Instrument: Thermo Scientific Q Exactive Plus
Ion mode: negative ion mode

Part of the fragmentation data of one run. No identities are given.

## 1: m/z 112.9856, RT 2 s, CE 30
Major [>25%]: 69.2859	69.2892	71.2530	97.4415

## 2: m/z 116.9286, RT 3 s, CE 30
Major [>25%]: 51.3124	53.5457	63.7852	67.0991	69.2059	69.2091	91.6994	95.9881	97.4381

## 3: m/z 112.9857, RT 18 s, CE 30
Major [>25%]: 54.7074	102.1902	103.7291

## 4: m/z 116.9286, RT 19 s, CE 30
Major [>25%]: 50.2277	50.8218	52.1576	57.2941	69.2065	69.2097	88.0004	97.4410

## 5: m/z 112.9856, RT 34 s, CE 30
Major [>25%]: 65.2479	66.9877	69.2865	69.2895	71.1276	85.7291	89.1318	97.4377

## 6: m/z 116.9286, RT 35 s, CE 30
Major [>25%]: 53.8346	97.4388

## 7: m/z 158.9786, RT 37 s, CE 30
Major [>25%]: 102.9887	130.9836
Moderate [5-25%]: 131.9845
Minor [<5%]: 86.9938	103.9894	158.9786

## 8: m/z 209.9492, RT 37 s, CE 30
Major [>25%]: 61.9882	80.9765	164.9449	209.9491
Moderate [5-25%]: 55.0580

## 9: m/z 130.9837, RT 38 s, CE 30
Major [>25%]: 50.1970	54.1897	73.1548	85.2318	88.2335	102.9887	109.2802	116.8066

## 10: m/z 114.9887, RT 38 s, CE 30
Major [>25%]: 57.4655	59.6765	66.5997	67.3178	70.6075	76.0682	78.4873	87.5744	107.9660

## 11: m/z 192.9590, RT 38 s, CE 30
Major [>25%]: 61.9883	164.9639
Moderate [5-25%]: 61.9040	69.8845	78.9590

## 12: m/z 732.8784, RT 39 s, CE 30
Major [>25%]: 130.9837	158.9786	160.9756	272.9593	273.9602	274.9570
Moderate [5-25%]: 132.9812	159.9798	275.9588	276.9559	387.9409	388.9375	502.9179	503.9193	504.9163	618.8982
Minor [<5%]: 131.9841	389.9388

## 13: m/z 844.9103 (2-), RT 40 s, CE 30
Major [>25%]: 158.9785	272.9589	273.9602	274.9569
Moderate [5-25%]: 130.9835	159.9798	160.9755	386.9389	387.9405	388.9380	500.9196	501.9201	502.9194	616.9012	730.8781	844.9091
Minor [<5%]: 503.9199	615.8996

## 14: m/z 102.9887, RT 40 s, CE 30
Major [>25%]: 63.9889	70.6103

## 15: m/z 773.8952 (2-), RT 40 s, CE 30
Major [>25%]: 130.9837	158.9786	272.9590	273.9603	274.9575
Moderate [5-25%]: 159.9796	160.9756	174.9555	288.9367	386.9398	387.9412	388.9378	500.9200	501.9231	502.9164	615.9008	616.9040
Minor [<5%]: 503.9211

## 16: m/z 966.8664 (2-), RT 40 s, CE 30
Major [>25%]: 158.9786	272.9591	273.9602	274.9570	288.9366
Moderate [5-25%]: 159.9804	160.9756	174.9560	275.9589	289.9394	386.9398	387.9400	388.9387	402.9154	500.9221	501.9238	502.9174	516.8979

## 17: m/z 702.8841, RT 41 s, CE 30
Major [>25%]: 130.9836	158.9786	272.9589	274.9578
Moderate [5-25%]: 102.9885	132.9814	159.9795	160.9763	174.9555	216.9699	244.9645	273.9596	275.0572	288.9361
Minor [<5%]: 131.9847	174.9429	259.0783	480.8933

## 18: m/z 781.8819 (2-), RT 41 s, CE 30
Major [>25%]: 130.9836	158.9788	174.9557	272.9596	288.9372
Moderate [5-25%]: 159.9793	160.9755	238.9037	273.9597	274.9574	386.9412	388.9381	402.9160	412.1183	477.0412	609.3615	789.1071	1231.9550

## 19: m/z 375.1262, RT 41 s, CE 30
Major [>25%]: 285.0944
Moderate [5-25%]: 130.9836	132.9810	145.0983	157.9946	158.9786	160.9757	231.0839	239.0887	255.0838	257.0995	267.0839	286.0962	299.1100
Minor [<5%]: 159.9795	214.0574	259.0786	261.0767

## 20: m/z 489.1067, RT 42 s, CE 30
Major [>25%]: 353.0691
Moderate [5-25%]: 130.9836	158.9784	231.0836	274.9568	335.0585	354.0708	407.0792	425.0898	443.1000
Minor [<5%]: 160.9758	198.9949	226.9900	244.9999	272.9588	275.0562	336.0408	371.0789

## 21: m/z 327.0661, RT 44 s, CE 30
Major [>25%]: 130.9835	158.9785	259.0783
Moderate [5-25%]: 146.9612	157.9945	159.9796	174.9560	176.0441	231.0836	242.9410	244.0311
Minor [<5%]: 102.9885	131.9849	145.0981	214.0577	260.0800

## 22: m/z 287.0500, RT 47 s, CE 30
Major [>25%]: 124.0073	132.0302
Moderate [5-25%]: 124.9913	125.0117
Minor [<5%]: 79.9573	88.0403	94.9250	96.9599	126.0033	146.0459	209.1051	211.0336	227.1150	287.0468

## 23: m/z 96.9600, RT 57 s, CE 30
Major [>25%]: 96.9600
Minor [<5%]: 78.9591	79.9574

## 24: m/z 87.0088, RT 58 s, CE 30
Major [>25%]: 87.0087
Moderate [5-25%]: 59.0138

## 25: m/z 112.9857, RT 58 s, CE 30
Major [>25%]: 51.5344	56.3897	56.7615	61.2105	72.8471	86.0161	102.5032

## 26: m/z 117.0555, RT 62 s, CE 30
Major [>25%]: 62.5251	64.2275	71.7514	87.5361

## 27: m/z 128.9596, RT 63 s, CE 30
Major [>25%]: 52.9134	52.9944	55.9264	56.0026	56.0398	70.9551	71.9358	73.9319	74.1050	75.0909	83.0000	86.0253	87.9160	107.0424	107.1428	110.0854	111.1237

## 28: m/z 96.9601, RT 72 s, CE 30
Major [>25%]: 96.9600
Moderate [5-25%]: 78.9590
Minor [<5%]: 79.9574

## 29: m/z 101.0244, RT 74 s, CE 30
Major [>25%]: 59.5200

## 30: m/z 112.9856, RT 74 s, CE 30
Major [>25%]: 62.3151	81.2118	106.3512

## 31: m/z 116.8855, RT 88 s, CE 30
Major [>25%]: 51.4136

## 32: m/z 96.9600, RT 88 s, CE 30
Major [>25%]: 96.9600
Moderate [5-25%]: 78.9590
Minor [<5%]: 79.9573

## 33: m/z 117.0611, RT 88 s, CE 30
Major [>25%]: 50.6913	58.1300	60.6820	74.7126	78.9389	88.1448	88.6920	112.9733

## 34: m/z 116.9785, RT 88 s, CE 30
Major [>25%]: 62.4975	63.8828	71.3193	77.2115	78.6762	83.2547	83.4303	89.5850	97.4383	99.0065	104.3834

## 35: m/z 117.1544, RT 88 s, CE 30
Major [>25%]: 75.2566	75.5799	89.9362	98.3445	100.4622

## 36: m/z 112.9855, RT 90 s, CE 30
Major [>25%]: 61.3189	69.6020	80.4350	97.4424	107.6030

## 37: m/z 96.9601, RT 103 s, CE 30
Major [>25%]: 78.9590	96.9600
Minor [<5%]: 70.0724	79.9573

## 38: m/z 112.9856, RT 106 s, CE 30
Major [>25%]: 50.7377	50.7909	76.1204	100.3625

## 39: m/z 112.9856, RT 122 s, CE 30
Major [>25%]: 54.1168	69.7617	70.7165

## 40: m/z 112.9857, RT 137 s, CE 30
Major [>25%]: 50.5245	69.2312	97.4375	97.4428

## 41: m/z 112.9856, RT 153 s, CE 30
Major [>25%]: 69.8025	77.6999

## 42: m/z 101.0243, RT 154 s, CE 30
Major [>25%]: 53.5033

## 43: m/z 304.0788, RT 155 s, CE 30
Major [>25%]: 61.9884

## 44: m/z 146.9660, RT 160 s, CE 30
Major [>25%]: 61.9883
Moderate [5-25%]: 87.9252	102.9489
Minor [<5%]: 85.0295	99.0081	109.0066

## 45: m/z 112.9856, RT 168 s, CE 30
Major [>25%]: 51.3057	51.9563	56.2562	67.8607

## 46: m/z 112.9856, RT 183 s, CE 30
Major [>25%]: 51.3587	55.4747	55.6584	94.0065	96.2930	100.0576

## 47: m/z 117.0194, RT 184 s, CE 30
Major [>25%]: 73.9832	74.8342	97.4403	99.8310

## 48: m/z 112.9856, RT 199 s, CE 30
Major [>25%]: 51.3561	56.2527

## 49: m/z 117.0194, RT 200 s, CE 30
Major [>25%]: 60.4505	63.2855

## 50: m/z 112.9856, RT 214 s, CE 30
Major [>25%]: 60.5897	62.7074	68.5282	68.7697	98.6291	104.0554	106.6921	107.7577

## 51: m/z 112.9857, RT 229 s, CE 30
Major [>25%]: 50.8514	57.6328	70.2115

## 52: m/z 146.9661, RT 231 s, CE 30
Major [>25%]: 61.9884	102.9486
Moderate [5-25%]: 87.9253
Minor [<5%]: 75.8753	78.9843	142.9784

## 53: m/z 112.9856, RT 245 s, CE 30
Major [>25%]: 70.9068	74.1892	82.7785	83.2627	83.5421	86.9195	103.8170

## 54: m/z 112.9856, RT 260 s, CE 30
Major [>25%]: 60.2939	64.1924	66.1969	86.1363	95.6971

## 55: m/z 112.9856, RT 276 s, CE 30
Major [>25%]: 54.0880	60.5541	72.3320	78.6741	97.4410

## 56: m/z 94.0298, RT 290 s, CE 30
Major [>25%]: 66.0349	94.0297

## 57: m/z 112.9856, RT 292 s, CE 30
Major [>25%]: 50.2978	54.6048	63.6702	90.5280

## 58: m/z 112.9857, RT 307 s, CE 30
Major [>25%]: 68.8802	69.0181

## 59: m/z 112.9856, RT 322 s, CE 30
Major [>25%]: 57.7819	65.6319	74.1777	81.9983	88.1441	100.8532

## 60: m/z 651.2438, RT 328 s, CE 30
Major [>25%]: 245.0123
Moderate [5-25%]: 165.0556
Minor [<5%]: 119.0501	121.0658	246.0161

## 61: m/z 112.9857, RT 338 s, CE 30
Major [>25%]: 78.8970	80.7308	99.8885	107.7104

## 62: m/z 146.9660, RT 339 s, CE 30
Major [>25%]: 61.9883
Moderate [5-25%]: 87.9248	96.9681	102.9487
Minor [<5%]: 84.9143

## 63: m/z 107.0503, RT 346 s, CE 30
Major [>25%]: 53.5181	54.6393	59.4729	61.7886

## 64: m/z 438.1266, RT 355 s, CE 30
Major [>25%]: 61.9883

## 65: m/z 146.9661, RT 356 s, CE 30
Major [>25%]: 61.9884
Moderate [5-25%]: 102.9486
Minor [<5%]: 83.0924	87.9254

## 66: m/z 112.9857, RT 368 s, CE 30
Major [>25%]: 50.8157	52.1541	63.1460	79.1191	84.5939	90.7129

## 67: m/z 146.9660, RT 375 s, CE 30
Major [>25%]: 61.9883
Moderate [5-25%]: 87.9252	102.9486	123.9464

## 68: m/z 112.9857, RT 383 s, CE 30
Major [>25%]: 55.8736	78.1771	81.8007

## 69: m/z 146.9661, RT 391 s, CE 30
Major [>25%]: 61.9883
Moderate [5-25%]: 87.9252	102.9486
Minor [<5%]: 51.1857	70.3953

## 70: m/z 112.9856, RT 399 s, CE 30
Major [>25%]: 53.4993	61.9221	64.4268	97.4395

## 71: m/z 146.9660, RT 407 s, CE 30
Major [>25%]: 61.9883
Moderate [5-25%]: 87.9252	102.9487
Minor [<5%]: 90.9331	99.9665	124.9672

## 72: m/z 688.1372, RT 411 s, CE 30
Major [>25%]: 315.0143	330.0381	625.1402
Moderate [5-25%]: 287.0201	316.0211	331.0425	626.1432
Minor [<5%]: 152.8361	209.0090	329.9981	474.5489	521.7985

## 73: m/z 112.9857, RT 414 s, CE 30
Major [>25%]: 77.9658

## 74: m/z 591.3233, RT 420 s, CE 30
Major [>25%]: 84.1052	137.0332	193.2059	462.8049
